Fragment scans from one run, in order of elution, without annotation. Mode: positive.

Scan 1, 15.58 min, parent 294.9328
197.064 6
199.987 7
203.069 56
204.070 15
209.889 5
217.052 7
219.134 8
221.117 5
221.195 6
225.053 62
226.050 16
226.952 100
226.976 7
226.997 7
227.040 10
227.955 13
235.925 7
238.876 7
251.235 4
251.896 7
253.253 7
259.133 14
264.100 7
267.102 8
278.192 9
279.266 7
287.006 8
292.205 4

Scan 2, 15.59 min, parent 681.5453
199.147 5
200.952 5
201.169 7
216.926 5
225.051 13
226.951 46
247.034 5
253.198 8
254.202 7
256.957 6
303.234 25
304.230 7
309.263 5
313.011 5
362.924 10
379.333 11
379.350 6
380.342 6
381.348 5
398.835 5
408.921 6
410.863 7
410.869 5
430.911 8
439.214 9
440.201 6
495.269 13
681.554 100

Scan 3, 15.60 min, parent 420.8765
198.233 6
216.923 41
216.945 11
218.920 12
218.944 8
220.958 8
220.971 7
225.047 23
225.051 26
225.075 12
226.950 100
239.143 8
242.071 8
245.115 8
264.947 7
275.144 7
280.846 6
284.921 10
287.195 7
303.966 6
306.914 8
322.985 7
325.106 7
328.286 7
338.265 8
344.984 13
378.814 8
419.103 7

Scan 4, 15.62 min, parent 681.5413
199.151 6
200.953 11
201.164 8
213.166 8
215.176 9
216.920 10
225.053 11
226.952 44
254.194 7
254.206 10
295.237 9
300.904 6
303.231 100
303.262 8
304.234 26
309.276 6
345.071 11
362.922 10
379.331 35
380.338 27
381.342 35
382.354 9
408.908 8
439.208 13
443.874 6
465.210 6
495.271 10
663.452 16

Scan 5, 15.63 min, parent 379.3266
195.118 42
197.131 12
199.091 13
199.128 11
203.068 100
208.865 11
208.883 20
220.883 13
225.093 12
226.877 15
226.893 30
226.951 14
232.076 20
234.944 12
250.087 20
251.007 11
253.197 17
279.893 12
294.938 17
298.943 14
305.168 14
337.969 33
341.208 11
347.328 12
361.320 14
377.324 29
377.345 24
379.332 56

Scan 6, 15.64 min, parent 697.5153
200.951 19
216.926 10
218.918 10
220.935 8
225.052 37
226.950 100
226.972 9
228.959 10
241.028 10
249.911 8
288.919 18
312.893 7
312.986 7
325.006 13
327.019 7
333.033 7
361.022 21
362.921 9
378.882 7
422.868 8
422.880 9
424.893 11
424.910 14
430.914 20
430.943 16
444.984 7
518.974 9
564.097 7

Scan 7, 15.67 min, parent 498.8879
208.881 3
225.054 19
225.077 3
226.055 3
226.952 100
226.972 9
227.081 2
227.953 3
228.954 2
272.970 2
283.170 4
283.186 2
293.044 5
294.938 3
327.202 2
361.027 10
362.032 2
362.924 11
363.929 3
442.308 3
483.326 2

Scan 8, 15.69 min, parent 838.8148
200.952 14
216.921 9
225.050 7
226.951 100
226.980 14
227.955 6
253.967 4
293.032 7
294.940 12
348.921 6
361.026 11
362.926 30
404.941 5
430.914 17
490.975 4
497.103 4
565.491 5
565.522 11
566.884 13
594.837 5
634.858 5
634.887 8
702.863 17
702.890 4
770.844 6
770.893 6
790.927 5
836.770 6

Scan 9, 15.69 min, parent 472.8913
200.952 100
202.955 5
208.916 5
214.942 5
217.147 4
219.119 5
219.180 6
220.933 7
221.135 5
225.061 9
226.950 19
248.974 5
254.889 6
258.971 5
262.992 5
265.047 6
265.066 5
270.977 14
291.228 5
292.933 5
295.926 9
314.974 5
336.925 23
339.029 7
348.879 5
361.038 6
381.793 7
417.241 5

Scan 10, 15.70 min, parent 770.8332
200.947 7
225.053 12
226.056 7
226.951 100
226.997 5
227.955 5
227.973 4
242.924 3
294.937 5
300.895 3
361.033 12
362.924 10
363.922 3
379.024 5
430.910 16
430.925 7
456.989 3
486.895 4
495.448 3
497.005 4
498.902 15
498.937 4
564.984 3
566.886 19
634.856 3
634.879 5
635.874 4
644.872 4

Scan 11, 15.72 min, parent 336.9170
199.001 13
199.893 13
200.953 32
203.856 16
205.093 15
208.878 23
225.051 100
225.084 15
234.069 22
234.936 15
238.990 21
239.923 15
244.894 14
245.105 20
245.121 51
246.123 17
249.192 15
253.880 19
254.947 17
257.163 15
270.978 16
271.097 14
271.985 16
279.092 20
285.250 14
300.045 19
311.034 13
335.248 20

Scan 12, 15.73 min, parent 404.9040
195.122 12
200.950 100
202.937 13
204.922 10
212.170 13
223.168 13
225.051 33
226.955 19
227.135 10
227.181 10
239.127 11
251.201 10
252.110 11
265.126 10
267.103 13
267.923 13
267.958 21
321.081 15
322.990 13
325.280 10
330.898 12
335.026 12
339.035 19
352.925 10
360.320 17
369.299 10
389.241 13
402.267 22

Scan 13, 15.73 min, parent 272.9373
195.038 21
197.126 23
201.099 18
204.073 30
205.062 22
208.205 19
210.100 18
212.034 17
217.088 27
219.175 15
220.862 13
225.052 100
225.084 22
225.123 13
226.057 28
226.227 23
227.061 26
227.798 12
228.975 12
235.199 15
239.089 19
242.102 19
254.209 23
254.253 21
255.118 18
255.247 19
257.117 18
257.190 27

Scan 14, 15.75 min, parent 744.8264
200.953 46
216.919 19
218.921 10
225.053 27
226.051 15
226.951 100
226.970 15
227.952 19
242.922 14
267.920 13
272.942 9
284.958 10
288.922 11
294.939 12
362.932 11
366.977 8
379.036 9
404.919 18
404.975 7
430.918 10
447.904 8
472.888 9
472.904 19
474.933 10
506.874 10
540.881 12
608.865 8
608.886 9

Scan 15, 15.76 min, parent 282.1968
197.045 17
197.122 14
200.155 15
201.051 9
202.042 16
203.055 12
214.929 12
216.933 13
219.173 10
220.058 44
220.083 18
223.059 13
229.161 15
240.058 12
240.091 16
240.288 11
242.140 13
243.087 13
247.192 13
248.175 17
250.172 76
250.177 75
250.189 58
251.189 15
263.273 13
265.154 13
279.094 11
280.099 100

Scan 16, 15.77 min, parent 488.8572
214.151 10
216.924 58
216.937 10
218.953 16
225.049 18
225.066 19
226.951 100
242.913 10
259.942 9
270.872 10
273.894 10
274.236 10
284.961 17
285.007 11
293.033 17
315.009 10
322.957 14
336.801 12
381.787 17
414.815 10
420.895 9
421.027 10
426.045 10
432.203 12
440.055 10
471.373 10
486.959 19
487.317 36

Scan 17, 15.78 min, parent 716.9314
200.947 14
200.966 7
210.970 5
218.919 4
225.047 9
226.950 100
226.976 6
231.905 5
362.918 14
378.919 6
429.018 5
430.912 16
462.964 5
464.835 4
466.842 5
472.901 5
494.073 5
498.829 5
503.976 5
517.927 5
522.866 5
538.896 4
556.971 6
582.887 5
608.882 7
648.969 5
672.630 5
714.970 4

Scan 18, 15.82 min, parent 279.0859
201.045 100
201.064 18
202.055 14
202.066 17
203.066 10
203.090 21
203.906 5
205.021 9
209.078 6
210.924 5
210.977 10
217.154 13
219.054 80
225.054 7
244.169 7
247.091 10
249.225 9
251.039 6
251.068 11
277.140 19
277.208 7
277.220 14

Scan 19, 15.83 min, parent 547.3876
216.922 8
225.057 16
226.953 35
227.955 8
265.038 6
288.918 4
301.813 5
305.141 100
305.167 8
306.141 27
315.029 5
323.147 23
324.150 7
332.911 5
336.799 7
336.820 5
345.051 6
352.899 4
381.798 6
419.359 8
420.889 4
426.792 5
435.046 6
471.792 8
478.942 5
489.809 13
499.925 5
522.071 11

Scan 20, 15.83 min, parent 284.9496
195.122 69
205.078 49
206.947 49
217.086 59
218.924 43
220.851 29
221.142 49
225.054 39
226.948 45
231.822 33
232.269 29
236.876 51
240.219 53
242.178 35
245.115 45
248.197 59
249.148 41
249.194 65
250.175 98
250.918 29
251.180 100
253.273 27
258.924 47
267.192 71
282.202 94
283.201 76

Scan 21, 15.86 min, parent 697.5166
216.945 10
218.917 12
218.933 10
220.931 18
225.058 30
226.061 12
226.950 100
240.962 8
247.034 10
255.854 8
288.925 31
311.289 10
353.061 9
362.031 11
362.926 12
362.949 10
368.977 9
371.029 9
387.989 10
395.006 13
420.954 8
424.897 13
425.899 13
446.884 8
465.207 12
488.870 8
624.861 10
634.875 8

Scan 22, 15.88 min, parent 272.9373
199.145 21
201.118 8
204.088 23
204.986 27
210.102 26
210.881 10
215.178 17
217.021 20
224.123 22
225.052 100
226.057 26
243.063 23
254.246 16
255.181 9
255.252 20
256.258 28
271.129 17
271.190 26
271.213 17

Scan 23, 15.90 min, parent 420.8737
197.017 14
198.071 15
198.955 27
209.135 17
216.920 36
216.934 29
217.007 24
224.029 16
225.062 63
226.950 100
232.220 17
232.907 17
239.154 25
240.238 15
245.115 15
250.157 15
254.939 14
254.974 20
286.902 19
288.923 23
312.967 17
321.309 17
324.971 16
337.086 37
350.952 17
366.961 16
388.248 17
398.868 16

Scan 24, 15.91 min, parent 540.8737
200.954 100
216.200 9
225.051 19
226.952 63
227.052 9
258.971 6
271.002 10
288.911 8
294.027 7
294.934 13
311.042 8
325.013 9
327.198 27
327.214 13
328.209 8
329.071 7
330.842 7
335.026 19
335.082 8
336.929 71
336.948 10
336.971 8
346.089 7
362.925 6
365.918 7
404.907 24
404.930 13
427.835 7

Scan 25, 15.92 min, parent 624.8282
200.955 9
204.983 11
216.920 17
220.935 8
225.053 36
225.066 13
226.053 8
226.952 100
226.973 13
242.921 8
242.935 10
288.917 12
293.045 9
327.017 10
350.984 9
352.896 31
361.015 8
361.032 13
362.925 18
420.882 8
430.922 9
437.189 7
440.930 10
451.002 8
466.818 8
476.910 9
488.870 12
556.862 13

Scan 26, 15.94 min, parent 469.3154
200.953 32
215.128 23
225.054 25
226.953 31
245.116 100
246.074 12
246.123 18
249.068 12
254.883 11
282.956 12
283.174 51
283.196 17
287.024 13
288.923 11
306.898 13
331.932 24
335.040 15
336.929 18
338.808 23
340.962 11
354.835 11
355.902 11
372.899 11
383.986 13
394.985 11
413.262 17
426.826 11
442.995 11

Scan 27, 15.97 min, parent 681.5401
200.953 51
204.916 15
206.917 11
216.933 11
218.915 14
225.055 51
226.954 100
231.095 11
253.190 15
272.946 15
303.234 15
304.233 13
314.130 11
356.910 13
359.025 11
362.931 16
381.356 19
409.929 17
420.881 19
430.936 12
439.189 22
479.234 13
490.858 11
495.279 16
496.268 13
552.328 19
663.462 29
664.462 16

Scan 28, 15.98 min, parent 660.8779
197.881 11
198.949 19
200.949 10
225.053 48
226.951 100
262.913 10
265.043 10
265.064 11
267.102 11
268.098 10
268.903 10
268.960 14
288.925 11
298.951 10
298.973 10
300.893 10
317.910 13
361.026 15
369.000 12
383.137 10
398.827 12
430.908 22
465.221 11
479.240 19
479.316 11
525.031 10
592.907 11
609.904 11

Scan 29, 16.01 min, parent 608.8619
200.951 78
216.929 8
225.049 51
225.052 48
226.952 70
226.972 10
227.953 11
257.242 9
265.048 11
267.919 9
298.905 9
311.031 10
323.958 9
335.064 11
336.799 9
336.924 100
336.969 11
352.914 11
361.026 16
362.902 11
362.929 32
404.912 36
424.903 10
430.914 17
472.902 49
497.015 10
591.594 9
596.920 9

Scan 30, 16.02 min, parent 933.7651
198.957 5
200.946 4
216.922 5
225.051 8
226.951 100
226.973 10
227.958 11
242.926 11
288.928 6
294.928 5
352.904 5
362.922 9
424.894 5
430.913 13
442.865 5
498.901 8
518.978 6
564.985 5
573.163 4
599.502 7
621.481 6
631.568 8
631.580 8
631.587 6
632.560 6
653.541 10
684.895 5
914.861 4

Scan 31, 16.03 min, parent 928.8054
198.961 7
218.917 5
226.951 100
263.235 10
264.242 6
294.957 6
308.890 5
346.955 6
350.996 5
352.891 6
361.028 8
362.930 15
363.932 5
378.900 6
430.915 14
466.820 6
486.905 6
567.942 6
579.521 6
599.504 25
600.501 11
631.523 6
631.568 51
632.572 23
633.567 5
655.867 5
694.818 5
911.798 6

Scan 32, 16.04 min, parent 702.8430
200.951 4
220.935 3
225.055 14
226.951 100
227.958 6
242.923 5
294.933 6
333.033 5
352.903 5
361.043 4
362.925 29
403.068 3
403.950 2
430.884 3
430.914 72
430.944 3
430.970 3
431.923 5
488.898 3
498.896 7
512.968 3
516.861 3
566.865 3
566.890 8
566.906 4
586.960 3
635.767 2
665.748 2

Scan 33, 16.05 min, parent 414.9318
209.127 12
211.206 11
223.038 12
225.052 34
226.956 100
229.084 10
234.118 13
237.164 11
247.168 12
264.180 11
297.906 9
314.176 10
319.035 11
319.311 10
326.997 10
335.175 11
337.117 10
344.989 15
345.078 12
345.232 11
345.883 10
346.086 15
353.328 10
379.401 11
386.871 11
387.985 27
413.262 43
413.329 19

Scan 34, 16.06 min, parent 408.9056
195.122 100
195.154 13
201.020 13
202.989 10
204.954 23
218.867 13
220.935 11
225.052 11
226.952 48
245.120 11
250.178 11
253.002 10
255.008 15
269.157 10
272.941 32
272.949 32
305.171 12
311.042 21
325.010 11
336.920 13
340.031 18
341.063 11
349.251 11
353.806 11
375.226 13
383.992 11
406.227 11
407.335 11

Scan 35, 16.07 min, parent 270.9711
195.030 10
195.137 12
196.156 6
197.019 8
203.070 10
205.165 10
207.099 17
207.132 6
210.084 10
215.068 9
219.218 10
225.053 100
225.072 19
225.086 11
225.227 5
225.969 6
226.056 19
226.089 9
226.195 4
229.212 6
234.069 11
234.196 11
254.107 18
255.142 8
256.258 9
261.908 5
269.192 13
269.247 7

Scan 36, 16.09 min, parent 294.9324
203.070 31
203.096 7
204.075 16
204.078 21
215.099 6
220.040 5
221.097 7
225.052 100
225.075 11
225.091 6
225.137 7
226.047 9
226.064 7
226.083 15
226.953 87
227.022 8
227.047 6
227.948 8
228.070 8
229.072 7
235.098 5
235.188 8
236.073 4
240.993 4
279.227 7
293.119 8
293.180 9
293.248 7

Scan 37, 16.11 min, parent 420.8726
198.960 6
203.070 7
204.986 7
213.135 7
216.923 69
218.917 6
220.947 16
225.054 14
226.895 6
226.951 100
230.909 7
238.180 7
239.103 10
254.910 9
254.978 8
263.991 8
266.949 7
271.162 6
283.039 6
322.965 7
324.817 11
335.943 7
347.973 8
370.898 7
380.072 7
404.242 8
406.041 9
419.235 7

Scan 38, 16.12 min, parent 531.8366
200.951 10
208.886 11
216.924 9
225.053 34
226.057 9
226.954 100
250.927 10
265.043 12
288.921 14
308.804 9
314.819 17
318.786 12
329.208 29
329.241 10
330.216 9
330.249 11
330.812 12
336.803 14
336.825 9
336.918 9
343.817 10
354.816 18
361.020 10
381.799 23
430.913 10
453.785 13
471.794 12
471.853 9

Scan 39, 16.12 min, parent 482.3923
195.122 28
221.135 13
224.962 7
225.047 7
226.953 65
243.215 9
262.922 8
275.904 7
277.911 7
278.894 12
283.174 100
288.936 7
289.975 8
297.270 7
325.040 7
333.020 7
338.944 10
345.071 14
346.083 13
362.934 16
366.945 10
376.084 8
376.972 9
412.971 7
423.024 8
430.015 8
442.212 9
444.807 13

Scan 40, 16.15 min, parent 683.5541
200.952 20
204.950 10
216.924 12
225.052 17
225.075 12
226.054 13
226.952 100
226.974 15
227.124 8
247.029 7
256.962 9
265.047 12
294.914 8
325.011 9
356.926 10
359.031 9
361.026 10
362.928 42
367.058 9
376.953 8
408.911 10
410.846 9
414.971 14
430.910 25
466.822 8
497.272 10
656.150 9
681.574 12

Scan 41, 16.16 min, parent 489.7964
200.955 15
216.922 48
218.919 33
225.050 26
225.962 11
226.055 19
226.952 100
226.973 26
227.121 11
236.980 12
284.904 10
288.143 10
288.906 18
288.926 13
294.929 17
306.890 10
311.042 10
327.015 11
336.937 10
340.961 10
352.885 13
352.899 13
355.842 11
381.799 16
395.005 17
410.837 12
420.882 17
428.808 10

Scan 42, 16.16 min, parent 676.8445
199.165 5
200.954 22
216.923 9
225.057 30
226.951 60
239.178 5
242.925 7
255.206 26
288.923 6
293.039 10
311.267 7
336.918 6
336.935 11
361.029 11
362.920 12
379.332 24
380.341 5
381.349 100
382.360 15
404.907 6
404.923 6
430.914 15
472.902 13
474.926 7
495.264 6
608.883 7
661.589 12
663.457 6

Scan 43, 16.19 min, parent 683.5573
198.953 11
200.953 9
204.989 9
210.978 9
225.054 28
226.953 100
226.980 15
232.896 9
242.926 8
293.042 7
299.729 7
303.230 10
328.983 11
339.155 8
362.021 8
362.929 18
381.349 8
386.125 9
404.947 9
414.879 12
453.049 7
466.807 8
495.274 8
522.039 8
528.942 7
550.904 9
664.460 14
681.557 8

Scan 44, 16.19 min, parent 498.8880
225.053 20
226.054 5
226.067 2
226.951 100
226.972 8
227.955 3
283.176 3
293.042 6
294.032 2
294.938 4
361.029 5
362.926 11
362.944 4
430.925 3

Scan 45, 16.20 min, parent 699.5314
198.955 13
200.955 14
216.925 5
220.937 18
225.056 21
225.071 5
226.953 100
226.979 10
265.034 8
270.979 7
288.917 10
288.927 8
357.150 6
361.027 9
361.042 7
362.925 46
430.911 92
430.950 21
492.893 6
496.984 6
497.011 6
498.905 14
513.037 6
564.967 7
566.903 7
586.980 6
634.876 13
636.025 5

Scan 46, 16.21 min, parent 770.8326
200.954 4
216.925 3
225.052 12
226.952 100
226.973 10
226.994 3
250.914 3
293.038 4
293.059 4
294.936 5
319.050 4
361.027 6
361.039 4
362.927 25
387.967 3
430.884 4
430.917 18
456.872 4
498.898 17
498.928 3
541.790 4
566.877 5
566.908 4
566.978 3
570.994 3
634.873 7
702.867 3
728.976 3

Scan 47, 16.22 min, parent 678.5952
200.950 3
201.163 3
203.176 5
215.176 4
216.182 3
225.051 7
226.954 11
255.210 28
256.215 5
263.239 4
281.249 4
297.257 8
311.276 3
336.927 3
362.923 4
379.340 6
381.351 100
381.420 3
382.355 39
383.349 4
383.362 3
383.384 3
430.909 4
472.901 4
495.272 4
661.591 7
662.592 4
663.461 4

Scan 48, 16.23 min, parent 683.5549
200.950 13
216.922 15
225.056 24
225.086 9
226.951 100
253.977 7
255.214 10
272.945 8
288.914 8
303.224 8
361.030 26
362.928 7
378.004 7
382.357 29
383.350 11
398.832 7
420.925 9
430.007 8
430.910 18
461.843 7
488.927 8
495.260 11
495.275 10
496.266 12
546.819 8
552.338 8
554.883 9
681.554 12

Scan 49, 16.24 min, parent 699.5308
200.951 5
210.978 5
216.922 5
225.052 26
226.951 100
226.992 5
288.920 12
294.947 5
310.282 6
333.037 9
336.933 7
361.034 5
361.942 5
362.913 5
362.934 11
362.951 8
371.151 5
383.006 5
420.878 5
430.914 45
452.850 5
479.857 5
489.953 5
492.878 6
498.900 19
508.067 5
518.981 8
566.891 13

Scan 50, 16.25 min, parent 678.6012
200.952 7
203.179 3
215.180 3
226.946 7
241.196 4
255.210 24
255.243 2
256.213 8
263.234 6
281.245 2
281.263 2
297.261 5
298.262 2
299.276 3
311.275 5
313.289 4
379.338 4
381.352 100
381.398 5
382.355 38
382.412 2
383.357 2
404.914 6
495.266 5
661.598 6
662.606 4
663.456 2

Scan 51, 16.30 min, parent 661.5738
218.925 11
225.051 47
226.949 100
226.991 9
227.955 12
236.918 13
242.920 11
265.039 9
265.052 14
268.904 13
275.890 17
281.912 13
284.917 9
290.912 13
294.944 11
311.034 20
327.016 15
361.023 17
362.936 32
381.376 12
384.856 12
430.910 13
435.061 9
456.921 11
458.015 9
472.899 10
518.982 9
592.902 15
